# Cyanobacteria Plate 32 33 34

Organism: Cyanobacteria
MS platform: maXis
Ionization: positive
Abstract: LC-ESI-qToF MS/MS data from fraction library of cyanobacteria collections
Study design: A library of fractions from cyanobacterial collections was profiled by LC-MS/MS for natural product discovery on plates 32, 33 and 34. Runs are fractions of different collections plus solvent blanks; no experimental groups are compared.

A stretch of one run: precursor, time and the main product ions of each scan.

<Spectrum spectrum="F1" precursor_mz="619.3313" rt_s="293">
<mz>309.2040 331.1826 331.9555 349.9594 351.9572 415.9674 475.9831 519.2408 540.0099 558.0139</mz>
<i>90 82 100 46 83 63 81 48 79 53</i>
</Spectrum>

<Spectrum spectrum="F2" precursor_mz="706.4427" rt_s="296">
<mz>128.1064 419.2286 420.2516 619.4093 620.4091 644.4287 662.4503 663.4606 704.4356 706.4415</mz>
<i>5 5 5 11 5 6 27 12 5 100</i>
</Spectrum>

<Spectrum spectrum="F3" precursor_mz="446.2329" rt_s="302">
<mz>188.1070 446.2314</mz>
<i>5 100</i>
</Spectrum>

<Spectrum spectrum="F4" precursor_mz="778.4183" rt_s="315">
<mz>549.2920 581.3070 582.3122 776.4352 778.4179</mz>
<i>8 19 5 25 100</i>
</Spectrum>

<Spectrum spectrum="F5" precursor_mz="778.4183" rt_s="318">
<mz>147.0779 239.2337 459.2277 466.1749 519.3115 549.2867 581.3112 582.3137 776.4385 778.4190</mz>
<i>3 5 5 5 3 10 17 5 17 100</i>
</Spectrum>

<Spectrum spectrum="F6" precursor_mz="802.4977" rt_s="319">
<mz>798.5476 802.4980</mz>
<i>25 100</i>
</Spectrum>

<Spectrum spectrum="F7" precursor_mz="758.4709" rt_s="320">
<mz>154.1227 186.1462 188.0515 205.0800 292.1929 496.2615 724.4105 725.4072 756.4370 758.4730</mz>
<i>58 33 36 17 26 24 44 28 61 100</i>
</Spectrum>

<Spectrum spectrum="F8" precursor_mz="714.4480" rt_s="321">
<mz>243.1221 693.4761 711.5018 714.4461</mz>
<i>6 4 5 100</i>
</Spectrum>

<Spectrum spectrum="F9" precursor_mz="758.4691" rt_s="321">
<mz>138.0932 154.1232 188.0524 260.1659 292.1910 496.2596 724.4128 725.4107 756.4358 758.4686</mz>
<i>20 100 34 29 26 27 34 20 58 86</i>
</Spectrum>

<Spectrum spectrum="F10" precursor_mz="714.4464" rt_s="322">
<mz>224.1109 371.1614 710.4772 712.4665 714.4462</mz>
<i>7 7 9 7 100</i>
</Spectrum>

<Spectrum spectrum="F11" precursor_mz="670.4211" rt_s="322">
<mz>341.2130 386.1793 591.3997 670.4213</mz>
<i>4 3 3 100</i>
</Spectrum>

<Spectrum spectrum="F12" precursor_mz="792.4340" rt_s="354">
<mz>253.1656 313.2721 549.2950 581.3113 582.3201 583.3114 749.0685 789.4222 790.4274 792.4324</mz>
<i>5 7 7 10 11 4 6 6 5 100</i>
</Spectrum>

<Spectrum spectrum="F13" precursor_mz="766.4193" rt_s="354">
<mz>154.1212 186.1467 188.0516 205.0780 260.1663 292.1913 464.2334 496.2665 738.4266 766.4180</mz>
<i>46 27 44 23 24 24 40 38 52 100</i>
</Spectrum>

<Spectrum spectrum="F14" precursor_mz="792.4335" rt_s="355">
<mz>184.0714 313.2731 400.2229 549.2869 550.2941 581.3102 582.3166 749.0803 789.4217 792.4329</mz>
<i>2 6 3 7 3 13 3 2 2 100</i>
</Spectrum>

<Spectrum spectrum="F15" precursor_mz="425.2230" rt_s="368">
<mz>130.0731 178.0657 262.2141 312.2298 344.2568 345.2624 366.2407 367.2427 368.2374 425.2235</mz>
<i>5 7 5 5 23 12 100 21 5 89</i>
</Spectrum>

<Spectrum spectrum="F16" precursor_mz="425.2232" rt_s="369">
<mz>119.0847 171.1193 231.2025 344.2562 345.2603 366.2412 367.2430 368.2437 385.1744 425.2224</mz>
<i>10 6 7 18 10 60 18 9 6 100</i>
</Spectrum>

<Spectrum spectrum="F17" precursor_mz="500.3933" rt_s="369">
<mz>188.0449 219.0935 236.1485 500.3938</mz>
<i>8 5 14 100</i>
</Spectrum>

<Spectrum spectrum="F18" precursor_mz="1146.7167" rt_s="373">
<mz>310.2052 387.2624 388.2661 700.4597 701.4670 1146.7140</mz>
<i>3 4 3 4 3 100</i>
</Spectrum>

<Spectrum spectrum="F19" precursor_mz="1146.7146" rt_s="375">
<mz>100.1127 387.2622 388.2641 683.4600 700.4787 739.4759 1125.7319 1146.7173</mz>
<i>3 3 6 2 4 3 2 100</i>
</Spectrum>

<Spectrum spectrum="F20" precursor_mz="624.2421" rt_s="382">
<mz>212.0309 311.0987 313.2734 352.0613 357.1031 451.1287 497.1346 498.1378 622.0276 624.2396</mz>
<i>42 36 19 20 35 23 100 31 42 57</i>
</Spectrum>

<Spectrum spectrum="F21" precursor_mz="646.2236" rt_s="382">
<mz>332.1758 334.1714 502.1638 503.1648 504.1610 546.1548 547.1570 643.3656 644.3730 646.2225</mz>
<i>15 14 100 42 24 27 14 56 22 92</i>
</Spectrum>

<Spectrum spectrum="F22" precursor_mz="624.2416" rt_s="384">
<mz>212.0309 311.1008 313.2742 352.0591 357.1036 451.1270 497.1358 499.1343 622.0280 624.2404</mz>
<i>47 21 20 20 43 18 52 21 100 30</i>
</Spectrum>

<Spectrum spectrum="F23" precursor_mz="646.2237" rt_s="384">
<mz>363.0623 376.0466 502.1622 503.1609 504.1641 546.1537 547.1517 643.3681 644.3643 646.2262</mz>
<i>27 14 100 28 15 30 18 36 27 89</i>
</Spectrum>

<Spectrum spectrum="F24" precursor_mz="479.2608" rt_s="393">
<mz>143.0311 221.1923 240.0609 341.2059 342.2121 458.3539 461.2512 462.2531 479.2613</mz>
<i>5 6 7 22 6 6 17 6 100</i>
</Spectrum>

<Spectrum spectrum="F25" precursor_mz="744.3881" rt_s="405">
<mz>313.2744 341.2654 395.1680 401.9589 740.4384 742.4314 744.3830</mz>
<i>16 9 8 13 14 14 100</i>
</Spectrum>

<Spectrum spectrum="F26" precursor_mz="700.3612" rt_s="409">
<mz>238.1517 383.1620 696.4166 697.3956 698.4028 698.4821 700.3609</mz>
<i>9 9 11 11 9 20 100</i>
</Spectrum>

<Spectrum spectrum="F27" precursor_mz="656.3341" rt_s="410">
<mz>105.0668 137.0645 145.1017 172.0957 184.0731 224.1103 241.0986 344.2648 653.3826 656.3348</mz>
<i>12 6 6 9 7 8 6 7 10 100</i>
</Spectrum>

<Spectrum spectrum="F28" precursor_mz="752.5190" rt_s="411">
<mz>277.2231 358.2228 492.3996 736.3989 748.4417 748.5547 752.5181</mz>
<i>11 25 10 13 12 15 100</i>
</Spectrum>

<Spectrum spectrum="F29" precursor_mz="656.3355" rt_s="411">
<mz>177.1075 254.1060 482.3044 653.3911 654.3821 656.3349</mz>
<i>11 9 7 9 9 100</i>
</Spectrum>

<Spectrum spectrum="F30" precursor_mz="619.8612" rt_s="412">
<mz>105.0684 185.0856 315.1623 321.1827 341.2142 351.9633 455.9899 477.9927 540.0073 558.0217</mz>
<i>88 50 50 100 35 49 43 33 82 34</i>
</Spectrum>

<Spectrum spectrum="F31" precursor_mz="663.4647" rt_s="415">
<mz>105.0689 460.2687 660.5109 661.4373 663.4647</mz>
<i>4 3 3 2 100</i>
</Spectrum>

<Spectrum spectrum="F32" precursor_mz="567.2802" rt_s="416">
<mz>105.0691 366.2068 564.3239 565.3260 567.2808</mz>
<i>12 4 5 4 100</i>
</Spectrum>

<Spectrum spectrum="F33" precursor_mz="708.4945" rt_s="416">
<mz>121.1032 174.0879 184.0753 229.1411 233.1232 341.2115 419.2276 493.2851 706.4073 708.4992</mz>
<i>18 36 19 30 17 17 24 33 40 100</i>
</Spectrum>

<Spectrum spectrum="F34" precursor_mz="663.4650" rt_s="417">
<mz>171.1125 177.1082 186.0611 313.2707 358.2203 660.5134 663.4660</mz>
<i>1 2 1 2 2 3 100</i>
</Spectrum>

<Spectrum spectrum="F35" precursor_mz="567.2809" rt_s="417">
<mz>105.0700 179.1369 313.2679 365.2040 567.2800</mz>
<i>9 8 5 8 100</i>
</Spectrum>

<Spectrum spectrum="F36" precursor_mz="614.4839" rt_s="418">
<mz>105.0742 133.0845 177.1113 221.1366 415.2536 416.2567 417.2618 611.3081 612.3148 614.4803</mz>
<i>5 18 20 6 96 15 6 6 7 100</i>
</Spectrum>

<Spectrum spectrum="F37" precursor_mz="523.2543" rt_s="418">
<mz>105.0705 321.1725 521.3398 523.2554</mz>
<i>8 3 5 100</i>
</Spectrum>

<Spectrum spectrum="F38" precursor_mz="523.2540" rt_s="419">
<mz>105.0697 521.2379 523.2538</mz>
<i>5 7 100</i>
</Spectrum>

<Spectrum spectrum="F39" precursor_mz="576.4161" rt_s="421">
<mz>321.1805 413.3708 576.4143</mz>
<i>6 4 100</i>
</Spectrum>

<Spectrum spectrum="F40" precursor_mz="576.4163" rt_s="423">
<mz>105.0703 147.1144 576.4144</mz>
<i>8 7 100</i>
</Spectrum>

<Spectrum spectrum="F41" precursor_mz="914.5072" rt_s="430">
<mz>374.2179 502.2347 876.4602 910.5609 912.4974 914.5100</mz>
<i>14 13 13 16 11 100</i>
</Spectrum>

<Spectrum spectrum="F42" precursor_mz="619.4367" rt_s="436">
<mz>331.9563 393.9746 413.9739 475.9970 477.9850 479.0027 540.0096 558.0165 559.2957 619.4379</mz>
<i>27 44 30 34 32 24 75 38 33 100</i>
</Spectrum>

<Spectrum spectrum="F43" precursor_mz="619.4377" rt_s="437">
<mz>195.0784 254.0954 331.9550 351.9568 353.9621 413.9812 477.9850 540.0041 558.0092 619.4444</mz>
<i>54 52 58 48 60 65 64 76 40 100</i>
</Spectrum>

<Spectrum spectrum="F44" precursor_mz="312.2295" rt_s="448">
<mz>311.2555 312.2285</mz>
<i>12 100</i>
</Spectrum>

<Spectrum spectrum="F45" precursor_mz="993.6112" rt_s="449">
<mz>653.4604 813.5399 873.5671 933.5807 993.6116</mz>
<i>5 7 6 16 100</i>
</Spectrum>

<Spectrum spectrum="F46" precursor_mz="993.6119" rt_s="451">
<mz>933.5845 934.6074 935.6125 993.6163</mz>
<i>16 5 6 100</i>
</Spectrum>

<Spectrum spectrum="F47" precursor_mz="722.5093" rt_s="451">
<mz>174.0912 214.1788 215.1856 722.5085</mz>
<i>16 17 12 100</i>
</Spectrum>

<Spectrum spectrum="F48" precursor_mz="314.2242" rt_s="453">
<mz>105.0315 107.0850 125.1290 149.1320 245.2255 312.2260 314.2243</mz>
<i>1 1 1 1 1 2 100</i>
</Spectrum>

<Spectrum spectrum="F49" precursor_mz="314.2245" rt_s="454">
<mz>100.0756 109.0987 131.0846 153.1251 196.2059 221.2260 245.2251 263.2333 312.2280 314.2251</mz>
<i>3 1 1 1 2 1 1 1 1 100</i>
</Spectrum>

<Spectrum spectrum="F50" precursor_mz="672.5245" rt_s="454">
<mz>133.0866 175.1037 331.2381 336.1991 379.2376 395.1974 396.1905 459.2803 460.2881 672.5248</mz>
<i>16 5 10 6 6 5 5 22 6 100</i>
</Spectrum>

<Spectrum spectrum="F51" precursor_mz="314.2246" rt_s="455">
<mz>100.0759 133.0974 163.1494 234.9192 245.2174 314.2245</mz>
<i>2 2 1 2 3 100</i>
</Spectrum>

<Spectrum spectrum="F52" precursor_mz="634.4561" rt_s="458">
<mz>633.4533 633.5330 634.4559</mz>
<i>100 7 32</i>
</Spectrum>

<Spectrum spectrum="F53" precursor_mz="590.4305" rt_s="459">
<mz>168.0525 590.4312</mz>
<i>6 100</i>
</Spectrum>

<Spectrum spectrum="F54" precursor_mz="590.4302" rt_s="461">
<mz>589.4268 590.4301</mz>
<i>100 52</i>
</Spectrum>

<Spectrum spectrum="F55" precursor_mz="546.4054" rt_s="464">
<mz>349.1841 546.4086</mz>
<i>8 100</i>
</Spectrum>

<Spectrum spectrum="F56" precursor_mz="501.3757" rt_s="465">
<mz>501.3762 501.4605</mz>
<i>100 4</i>
</Spectrum>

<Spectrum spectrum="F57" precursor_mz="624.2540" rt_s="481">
<mz>477.2326 491.2072 492.2084 492.2461 536.2416 537.2435 540.0046 563.2295 622.0279 624.2543</mz>
<i>27 69 20 20 91 42 21 16 89 100</i>
</Spectrum>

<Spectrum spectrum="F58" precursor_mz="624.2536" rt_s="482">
<mz>477.2283 478.2333 491.2088 492.2114 502.2321 536.2435 537.2437 563.2299 622.0311 624.2540</mz>
<i>37 22 73 34 16 98 36 16 43 100</i>
</Spectrum>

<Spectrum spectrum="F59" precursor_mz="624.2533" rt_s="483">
<mz>477.2276 478.2307 491.2087 492.2117 502.2351 536.2413 537.2432 563.2296 622.0284 624.2520</mz>
<i>37 25 100 29 18 89 39 31 66 80</i>
</Spectrum>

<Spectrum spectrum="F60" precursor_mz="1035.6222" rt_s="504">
<mz>137.1342 185.1330 275.1811 915.5939 916.5820 975.6074 976.6038 977.6199 1035.6239</mz>
<i>6 4 3 5 4 13 6 5 100</i>
</Spectrum>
